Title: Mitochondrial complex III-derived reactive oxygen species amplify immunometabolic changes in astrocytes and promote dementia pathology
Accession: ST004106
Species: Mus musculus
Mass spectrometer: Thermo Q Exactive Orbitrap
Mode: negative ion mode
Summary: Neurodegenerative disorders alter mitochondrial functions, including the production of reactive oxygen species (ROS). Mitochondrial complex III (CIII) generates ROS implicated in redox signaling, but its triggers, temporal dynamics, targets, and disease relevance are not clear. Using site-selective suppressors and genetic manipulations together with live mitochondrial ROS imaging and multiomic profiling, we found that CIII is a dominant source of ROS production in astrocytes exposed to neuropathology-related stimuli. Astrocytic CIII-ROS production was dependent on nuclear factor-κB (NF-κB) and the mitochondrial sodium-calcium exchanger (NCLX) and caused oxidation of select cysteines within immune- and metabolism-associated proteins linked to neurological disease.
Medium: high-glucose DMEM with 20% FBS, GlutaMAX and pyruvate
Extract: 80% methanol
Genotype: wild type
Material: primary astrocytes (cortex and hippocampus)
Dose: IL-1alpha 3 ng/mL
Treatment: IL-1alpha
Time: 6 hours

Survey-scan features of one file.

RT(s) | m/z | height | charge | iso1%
79 | 203.057 | 2.1e5 | - | -
79 | 125.047 | 2.1e5 | - | -
79 | 280.131 | 2.1e5 | - | -
79 | 96.057 | 2.1e5 | - | -
79 | 169.052 | 2.1e5 | - | -
79 | 242.115 | 2.1e5 | - | -
79 | 188.083 | 2.0e5 | - | -
79 | 244.120 | 2.0e5 | - | -
79 | 219.100 | 2.0e5 | - | -
79 | 112.052 | 2.0e5 | - | -
79 | 172.051 | 2.0e5 | - | -
79 | 228.100 | 2.0e5 | - | -
79 | 261.110 | 2.0e5 | - | -
79 | 153.078 | 2.0e5 | - | -
79 | 206.068 | 2.0e5 | - | -
79 | 247.095 | 2.0e5 | - | -
79 | 293.127 | 1.9e5 | - | -
79 | 149.035 | 1.9e5 | - | -
79 | 167.057 | 1.9e5 | - | -
79 | 238.084 | 1.9e5 | - | -
79 | 230.068 | 1.9e5 | - | -
79 | 199.099 | 1.9e5 | - | -
79 | 248.115 | 1.9e5 | - | -
79 | 281.115 | 1.8e5 | - | -
79 | 223.083 | 1.8e5 | - | -
79 | 232.120 | 1.8e5 | - | -
79 | 203.105 | 1.8e5 | - | -
79 | 244.095 | 1.8e5 | - | -
79 | 285.110 | 1.7e5 | - | -
79 | 185.057 | 1.7e5 | - | -
79 | 185.047 | 1.7e5 | - | -
79 | 170.072 | 1.6e5 | - | -
79 | 174.042 | 1.6e5 | - | -
79 | 155.036 | 1.5e5 | - | -
79 | 242.079 | 1.5e5 | - | -
79 | 196.072 | 1.5e5 | - | -
79 | 281.126 | 1.5e5 | - | -
79 | 158.036 | 1.5e5 | - | -
79 | 182.093 | 1.4e5 | - | -
79 | 208.084 | 1.4e5 | - | -
79 | 262.094 | 1.4e5 | - | -
79 | 115.030 | 1.4e5 | - | -
79 | 195.067 | 1.3e5 | - | -
79 | 235.083 | 1.3e5 | - | -
79 | 165.042 | 1.2e5 | - | -
79 | 168.041 | 1.2e5 | - | -
79 | 194.057 | 1.2e5 | - | -
79 | 125.083 | 1.2e5 | - | -
79 | 212.057 | 1.1e5 | - | -
79 | 125.072 | 1.0e5 | - | -
79 | 182.057 | 1.0e5 | - | -
79 | 183.077 | 1.0e5 | - | -
79 | 129.046 | 9.9e4 | - | -
79 | 181.051 | 9.1e4 | - | -
79 | 155.082 | 8.8e4 | - | -
79 | 93.046 | 8.6e4 | - | -
85 | 136.051 | 2.7e5 | - | -
85 | 114.936 | 5.2e4 | - | -
88 | 204.970 | 7.2e4 | - | -
88 | 117.004 | 5.5e4 | - | -
88 | 222.937 | 5.4e4 | - | -
88 | 138.987 | 4.1e4 | - | -
89 | 122.025 | 3.6e5 | - | -
89 | 119.947 | 2.4e5 | - | -
89 | 146.966 | 2.2e5 | - | -
89 | 92.928 | 1.4e5 | - | -
89 | 159.015 | 8.1e4 | - | -
89 | 156.965 | 4.0e4 | - | -
91 | 94.925 | 8.9e4 | - | -
91 | 121.944 | 8.5e4 | - | -
91 | 118.969 | 6.4e4 | - | -
93 | 107.036 | 4.4e5 | - | -
93 | 171.067 | 4.1e5 | - | -
93 | 173.083 | 3.6e5 | - | -
93 | 159.067 | 3.3e5 | - | -
93 | 163.062 | 3.2e5 | - | -
93 | 157.052 | 3.1e5 | - | -
93 | 147.067 | 2.9e5 | - | -
93 | 134.072 | 2.4e5 | - | -
93 | 144.057 | 2.2e5 | - | -
93 | 175.062 | 2.2e5 | - | -
93 | 146.072 | 2.2e5 | - | -
93 | 186.078 | 2.0e5 | - | -
93 | 225.089 | 2.0e5 | - | -
93 | 200.094 | 1.9e5 | - | -
93 | 198.078 | 1.9e5 | - | -
93 | 172.062 | 1.6e5 | - | -
93 | 189.078 | 1.6e5 | - | -
93 | 135.068 | 1.5e5 | - | -
93 | 160.062 | 1.2e5 | - | -
93 | 213.089 | 1.2e5 | - | -
93 | 187.062 | 1.1e5 | - | -
93 | 216.089 | 1.1e5 | - | -
93 | 210.078 | 1.0e5 | - | -
93 | 183.067 | 9.6e4 | - | -
93 | 158.072 | 9.0e4 | - | -
93 | 161.083 | 8.8e4 | - | -
93 | 201.078 | 8.6e4 | - | -
93 | 214.073 | 8.4e4 | - | -
93 | 239.105 | 8.3e4 | - | -
93 | 201.089 | 7.6e4 | - | -
93 | 196.062 | 6.7e4 | - | -
93 | 173.046 | 6.7e4 | - | -
93 | 151.062 | 5.9e4 | - | -
97 | 148.063 | 7.5e4 | - | -
97 | 182.988 | 6.2e4 | - | -
101 | 795.517 | 5.8e4 | - | -
103 | 817.502 | 1.1e5 | 1 | 46
103 | 305.179 | 1.0e5 | - | -
103 | 747.517 | 7.8e4 | - | -
103 | 843.517 | 7.6e4 | 1 | 50
103 | 819.518 | 6.8e4 | 1 | 39
103 | 845.532 | 6.3e4 | - | -
103 | 915.598 | 6.2e4 | - | -
103 | 841.502 | 6.1e4 | - | -
103 | 701.535 | 4.8e4 | - | -
103 | 869.533 | 4.8e4 | 1 | 54
103 | 821.531 | 4.6e4 | - | -
103 | 867.517 | 4.5e4 | 1 | 54
104 | 655.421 | 1.6e5 | 1 | 39
104 | 788.519 | 1.0e5 | - | -
104 | 489.277 | 7.9e4 | - | -
104 | 114.936 | 7.2e4 | - | -
104 | 485.068 | 7.2e4 | - | -
104 | 703.551 | 7.0e4 | - | -
104 | 916.604 | 6.0e4 | - | -
104 | 850.595 | 5.1e4 | - | -
104 | 854.589 | 4.9e4 | - | -
104 | 153.868 | 4.1e4 | - | -
105 | 433.140 | 8.4e4 | - | -
106 | 841.579 | 5.2e5 | - | -
106 | 868.605 | 5.1e5 | - | -
106 | 764.519 | 2.4e5 | 1 | 46
106 | 749.531 | 1.5e5 | - | -
106 | 892.607 | 1.5e5 | - | -
106 | 772.528 | 1.1e5 | - | -
106 | 894.622 | 1.0e5 | - | -
106 | 870.620 | 9.3e4 | - | -
106 | 774.541 | 8.5e4 | - | -
106 | 794.546 | 8.2e4 | - | -
106 | 843.592 | 7.8e4 | - | -
106 | 792.540 | 7.5e4 | - | -
106 | 862.560 | 7.3e4 | - | -
106 | 786.529 | 7.0e4 | - | -
106 | 805.579 | 5.9e4 | - | -
106 | 421.226 | 5.3e4 | - | -
106 | 826.559 | 5.0e4 | - | -
106 | 888.574 | 5.0e4 | - | -
106 | 695.312 | 4.6e4 | - | -
109 | 156.912 | 1.8e5 | - | -
109 | 820.568 | 1.3e5 | - | -
109 | 158.910 | 9.6e4 | - | -
109 | 240.058 | 7.3e4 | - | -
109 | 314.078 | 5.1e4 | - | -
109 | 241.056 | 4.5e4 | - | -
109 | 140.010 | 4.3e4 | - | -
109 | 467.304 | 4.1e4 | - | -
110 | 239.059 | 4.2e5 | - | -
110 | 816.575 | 4.1e5 | 1 | 50
110 | 864.575 | 3.6e5 | 1 | 57
110 | 165.041 | 3.5e5 | - | -
110 | 838.560 | 3.1e5 | 1 | 41
110 | 748.528 | 2.9e5 | - | -
110 | 311.168 | 2.8e5 | 1 | 16
110 | 885.549 | 2.7e5 | 1 | 55
110 | 844.606 | 2.7e5 | 1 | 48
110 | 313.078 | 2.6e5 | - | -
110 | 869.609 | 2.6e5 | - | -
110 | 761.581 | 2.3e5 | 1 | 36
110 | 842.587 | 2.3e5 | - | -
110 | 766.540 | 2.0e5 | 1 | 44
110 | 325.184 | 2.0e5 | 1 | 19
110 | 388.155 | 1.7e5 | 1 | 28
110 | 722.513 | 1.7e5 | 1 | 33
110 | 788.546 | 1.6e5 | 1 | 59
110 | 883.533 | 1.5e5 | 1 | 52
110 | 810.529 | 1.5e5 | 1 | 45
110 | 836.544 | 1.4e5 | 1 | 39
110 | 834.529 | 1.3e5 | 1 | 62
110 | 750.543 | 1.2e5 | - | -
110 | 746.513 | 1.1e5 | - | -
110 | 762.503 | 1.1e5 | - | -
110 | 804.576 | 1.1e5 | - | -
110 | 842.550 | 1.1e5 | - | -
110 | 339.199 | 1.0e5 | - | -
110 | 890.591 | 1.0e5 | 1 | 48
110 | 223.028 | 1.0e5 | - | -
110 | 868.568 | 1.0e5 | - | -
110 | 333.280 | 9.9e4 | - | -
110 | 738.507 | 9.4e4 | 1 | 47
110 | 812.543 | 9.2e4 | - | -
110 | 893.610 | 8.3e4 | - | -
110 | 857.517 | 8.2e4 | - | -
110 | 759.565 | 7.9e4 | - | -
110 | 814.559 | 7.8e4 | - | -
110 | 773.532 | 7.3e4 | - | -
110 | 776.549 | 6.8e4 | - | -
110 | 389.291 | 6.6e4 | - | -
110 | 343.170 | 6.6e4 | - | -
110 | 250.145 | 6.5e4 | - | -
